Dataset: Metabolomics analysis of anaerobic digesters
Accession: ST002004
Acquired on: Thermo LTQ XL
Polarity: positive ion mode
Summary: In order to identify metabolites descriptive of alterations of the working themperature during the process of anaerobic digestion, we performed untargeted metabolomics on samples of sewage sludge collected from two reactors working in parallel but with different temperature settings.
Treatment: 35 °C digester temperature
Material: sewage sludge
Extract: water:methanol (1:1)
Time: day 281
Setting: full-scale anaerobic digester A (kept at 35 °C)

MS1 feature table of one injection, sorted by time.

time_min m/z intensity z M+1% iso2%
23.48 114.091 1.4e4 - - -
23.51 165.109 2.9e5 - - -
23.51 101.071 7.7e4 - - -
23.51 526.431 8.0e3 - - -
23.53 60.044 3.4e5 - - -
23.53 286.107 1.1e4 - - -
23.53 207.159 1.1e4 - - -
23.54 123.091 2.5e5 - - -
23.54 192.141 3.0e4 - - -
23.54 81.987 1.8e4 - - -
23.56 164.107 5.4e4 - - -
23.56 164.140 1.3e4 - - -
23.56 60.057 8.1e3 - - -
23.59 105.042 9.6e3 - - -
23.60 378.321 9.1e3 - - -
23.62 302.305 1.2e4 - - -
23.62 114.892 9.0e3 - - -
23.63 164.171 1.4e4 - - -
23.63 164.121 1.2e4 - - -
23.65 81.044 1.5e4 - - -
23.65 274.273 1.2e4 - - -
23.66 64.015 2.4e5 - - -
23.68 176.139 4.6e4 - - -
23.70 60.044 3.2e5 - - -
23.70 104.992 1.2e4 - - -
23.71 64.015 2.7e5 - - -
23.73 286.106 1.3e4 - - -
23.77 104.992 1.2e4 - - -
23.79 60.044 3.4e5 - - -
23.79 166.114 1.5e4 - - -
23.80 118.086 9.7e4 1 5 -
23.83 79.989 3.7e5 1 1 -
23.83 120.966 1.1e4 - - -
23.85 268.097 1.7e4 - - -
23.85 286.108 1.2e4 - - -
23.91 79.989 3.8e5 - - -
23.91 56.049 8.2e3 - - -
23.92 123.091 2.0e5 - - -
23.94 165.109 2.1e5 - - -
23.94 196.952 8.4e3 - - -
23.97 74.096 9.0e4 - - -
23.97 146.094 1.3e4 - - -
23.98 164.104 1.6e4 - - -
24.00 146.093 1.1e4 - - -
24.01 286.108 9.7e3 - - -
24.01 83.060 7.9e3 - - -
24.06 79.989 3.5e5 1 1 5
24.06 123.091 2.1e5 - - -
24.08 60.044 3.2e5 - - -
24.08 64.015 2.6e5 - - -
24.08 155.087 1.1e4 - - -
24.11 64.015 2.3e5 - - -
24.15 60.044 3.6e5 - - -
24.17 286.120 1.3e4 - - -
24.17 124.095 1.1e4 - - -
24.21 325.072 1.6e4 - - -
24.21 146.094 1.0e4 - - -
24.23 105.042 1.5e4 - - -
24.23 326.067 1.1e4 - - -
24.23 83.060 8.9e3 - - -
24.24 158.153 1.2e4 - - -
24.26 164.079 8.6e3 - - -
24.28 60.044 3.2e5 - - -
24.28 81.987 1.5e4 - - -
24.29 164.106 5.0e4 - - -
24.29 146.099 8.4e3 - - -
24.31 96.921 1.2e4 - - -
24.31 286.106 1.2e4 - - -
24.32 60.044 3.4e5 - - -
24.34 64.015 2.6e5 - - -
24.34 164.140 1.0e4 - - -
24.37 114.091 1.5e4 - - -
24.37 120.966 1.1e4 - - -
24.40 64.015 2.4e5 1 2 -
24.40 268.102 9.2e3 - - -
24.43 164.116 1.6e4 - - -
24.43 222.163 1.0e4 - - -
24.46 164.114 2.8e4 - - -
24.46 164.079 1.0e4 - - -
24.47 79.989 3.8e5 - - -
24.47 83.060 8.8e3 - - -
24.52 325.072 1.6e4 - - -
24.57 79.989 3.6e5 - - -
24.57 286.122 8.8e3 - - -
24.57 415.324 8.3e3 - - -
24.58 64.015 2.4e5 - - -
24.61 325.071 1.1e4 - - -
24.66 104.992 2.3e4 - - -
24.66 286.106 9.3e3 - - -
24.70 60.044 2.9e5 - - -
24.70 64.015 2.6e5 - - -
24.72 88.075 1.3e5 - - -
24.72 81.987 1.5e4 - - -
24.72 95.060 7.8e3 - - -
24.81 79.989 3.7e5 - - -
24.89 152.959 8.4e3 - - -
